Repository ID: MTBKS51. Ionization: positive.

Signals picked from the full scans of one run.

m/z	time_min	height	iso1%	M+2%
623.610	15.78	9.1e1	-	-
501.403	15.78	8.9e1	-	-
654.583	15.78	8.4e1	-	-
726.649	15.78	4.7e1	-	-
361.242	15.78	3.3e1	-	-
642.559	15.79	1.4e2	-	-
467.420	15.79	1.2e2	-	-
557.456	15.79	1.1e2	-	-
491.422	15.79	1.1e2	-	-
182.963	15.79	1.0e2	-	-
499.494	15.79	1.0e2	-	-
633.597	15.79	9.5e1	-	-
647.612	15.79	8.7e1	-	-
448.384	15.79	8.7e1	-	-
474.392	15.79	8.5e1	-	-
616.449	15.79	7.5e1	-	-
433.342	15.79	7.1e1	-	-
611.620	15.79	7.0e1	-	-
407.928	15.79	3.8e1	-	-
732.715	15.79	3.6e1	-	-
571.469	15.80	1.4e2	-	-
635.607	15.80	1.2e2	-	-
451.390	15.80	9.9e1	-	-
694.605	15.80	6.2e1	-	-
677.659	15.80	5.9e1	-	-
429.304	15.80	5.7e1	-	-
409.924	15.80	5.0e1	-	-
457.342	15.80	4.8e1	-	-
313.237	15.80	4.6e1	-	-
351.266	15.80	4.3e1	-	-
788.584	15.80	4.0e1	-	-
397.206	15.80	1.4e2	-	-
493.444	15.80	1.4e2	-	-
609.589	15.80	1.2e2	-	-
670.598	15.80	1.1e2	45	-
447.353	15.80	1.1e2	-	-
463.388	15.80	1.0e2	-	-
488.409	15.80	1.0e2	-	-
651.633	15.80	8.6e1	-	-
649.627	15.80	8.2e1	-	-
702.668	15.80	5.8e1	-	-
365.286	15.80	5.4e1	-	-
730.693	15.80	4.1e1	-	-
453.779	15.80	3.3e1	-	-
702.513	15.81	1.3e2	-	-
599.508	15.81	1.2e2	-	-
640.570	15.81	1.1e2	-	-
485.379	15.81	1.0e2	-	-
698.611	15.81	1.0e2	-	-
447.360	15.81	9.5e1	-	-
338.337	15.81	8.5e1	-	-
746.549	15.81	8.0e1	-	-
641.553	15.81	7.8e1	-	-
582.476	15.81	7.7e1	-	-
703.526	15.81	7.1e1	-	-
397.340	15.81	6.2e1	-	-
407.922	15.81	5.7e1	-	-
639.541	15.81	5.5e1	-	-
457.329	15.81	5.0e1	-	-
406.337	15.81	4.8e1	-	-
392.303	15.81	4.7e1	-	-
402.289	15.81	3.8e1	-	-
744.552	15.81	3.7e1	-	-
515.522	15.81	3.6e1	-	-
692.628	15.82	1.3e2	-	-
674.633	15.82	1.1e2	-	-
410.919	15.82	9.6e1	-	-
645.594	15.82	8.4e1	-	-
486.481	15.82	7.1e1	-	-
349.276	15.82	6.3e1	-	-
666.562	15.82	6.1e1	-	-
718.703	15.82	4.8e1	-	-
683.593	15.82	4.7e1	-	-
414.396	15.82	4.5e1	-	-
382.340	15.82	4.1e1	-	-
286.899	15.82	3.5e1	-	-
519.457	15.83	1.5e2	-	-
638.629	15.83	1.3e2	-	-
449.370	15.83	1.1e2	-	-
462.393	15.83	1.1e2	-	-
453.399	15.83	9.7e1	-	-
678.654	15.83	8.9e1	-	-
637.628	15.83	8.7e1	-	-
448.376	15.83	8.6e1	-	-
439.381	15.83	8.4e1	-	-
455.422	15.83	7.3e1	-	-
377.293	15.83	6.4e1	-	-
354.288	15.83	6.0e1	-	-
353.285	15.83	5.3e1	-	-
689.643	15.83	5.3e1	-	-
195.124	15.83	3.2e1	-	-
637.618	15.84	9.9e1	-	-
141.985	15.84	9.7e1	-	-
499.388	15.84	7.7e1	-	-
426.392	15.84	7.6e1	-	-
500.508	15.84	7.4e1	-	-
616.438	15.84	5.9e1	-	-
541.432	15.84	5.8e1	-	-
367.307	15.84	5.4e1	-	-
471.467	15.84	5.3e1	-	-
663.457	15.84	4.4e1	-	-
467.413	15.85	1.4e2	-	-
626.551	15.85	1.3e2	-	-
688.650	15.85	9.1e1	-	-
708.657	15.85	6.0e1	-	-
249.186	15.85	4.3e1	-	-
621.404	15.85	4.0e1	-	-
444.444	15.85	3.9e1	-	-
672.615	15.86	1.2e2	-	-
463.393	15.86	9.8e1	-	-
554.414	15.86	7.4e1	-	-
677.649	15.86	5.4e1	-	-
375.263	15.86	3.7e1	-	-
581.565	15.86	1.4e2	-	-
545.466	15.86	1.3e2	-	-
595.579	15.86	1.2e2	-	-
446.358	15.86	6.9e1	-	-
338.334	15.86	6.6e1	-	-
584.601	15.86	5.6e1	-	-
639.657	15.86	4.8e1	-	-
479.422	15.87	1.4e2	-	-
559.484	15.87	1.3e2	-	-
450.397	15.87	1.2e2	-	-
643.552	15.87	1.0e2	-	-
435.361	15.87	1.0e2	-	-
527.526	15.87	1.0e2	-	-
686.625	15.87	9.1e1	-	-
696.610	15.87	8.4e1	-	-
460.374	15.87	7.3e1	-	-
583.470	15.87	6.2e1	-	-
351.274	15.87	4.4e1	-	-
529.540	15.87	4.1e1	-	-
381.318	15.87	3.3e1	-	-
555.555	15.88	1.3e2	-	-
477.404	15.88	1.1e2	-	-
467.422	15.88	1.1e2	-	-
629.555	15.88	8.4e1	-	-
553.395	15.88	8.1e1	-	-
703.537	15.88	7.6e1	-	-
500.407	15.88	7.5e1	-	-
410.347	15.89	1.5e2	-	-
436.379	15.89	1.1e2	-	-
688.654	15.89	1.1e2	-	-
425.367	15.89	9.2e1	-	-
363.272	15.89	8.4e1	-	-
426.396	15.89	8.2e1	-	-
712.636	15.89	6.5e1	-	-
751.499	15.89	5.0e1	-	-
395.332	15.89	4.1e1	-	-
465.398	15.90	1.2e2	-	-
514.524	15.90	8.3e1	-	-
668.592	15.90	7.7e1	-	-
433.349	15.90	7.6e1	-	-
412.381	15.90	7.2e1	-	-
458.355	15.90	5.4e1	-	-
429.310	15.90	5.4e1	-	-
444.349	15.90	4.9e1	-	-
642.564	15.91	1.5e2	-	-
519.458	15.91	1.3e2	-	-
647.597	15.91	9.7e1	-	-
363.263	15.91	7.2e1	-	-
471.361	15.91	7.1e1	-	-
513.399	15.91	6.6e1	-	-
407.338	15.91	6.3e1	-	-
394.337	15.91	6.0e1	-	-
610.177	15.91	4.3e1	-	-
457.453	15.91	3.4e1	-	-
452.408	15.91	1.5e2	-	-
650.626	15.91	1.5e2	-	-
422.360	15.91	1.0e2	-	-
699.580	15.91	8.3e1	-	-
690.662	15.91	8.3e1	-	-
273.167	15.91	6.7e1	-	-
420.351	15.91	6.2e1	-	-
631.462	15.91	4.9e1	-	-
384.345	15.91	4.7e1	-	-
407.331	15.91	4.7e1	-	-
679.682	15.91	3.8e1	-	-
621.590	15.92	1.4e2	-	-
502.420	15.92	1.2e2	-	-
623.604	15.92	1.1e2	-	-
488.406	15.92	1.1e2	-	-
437.364	15.92	1.1e2	-	-
487.375	15.92	1.1e2	-	-
366.313	15.92	1.0e2	-	-
514.513	15.92	9.8e1	-	-
678.659	15.92	9.5e1	-	-
485.475	15.92	7.6e1	-	-
442.430	15.92	7.3e1	-	-
408.347	15.92	7.1e1	-	-
428.413	15.92	6.4e1	-	-
419.324	15.92	6.3e1	-	-
353.288	15.92	5.9e1	-	-
365.281	15.92	5.5e1	-	-
660.477	15.92	4.9e1	-	-
431.330	15.92	4.6e1	-	-
389.276	15.92	4.6e1	-	-
920.695	15.92	4.6e1	-	-
795.535	15.92	4.2e1	-	-
336.289	15.92	3.9e1	-	-
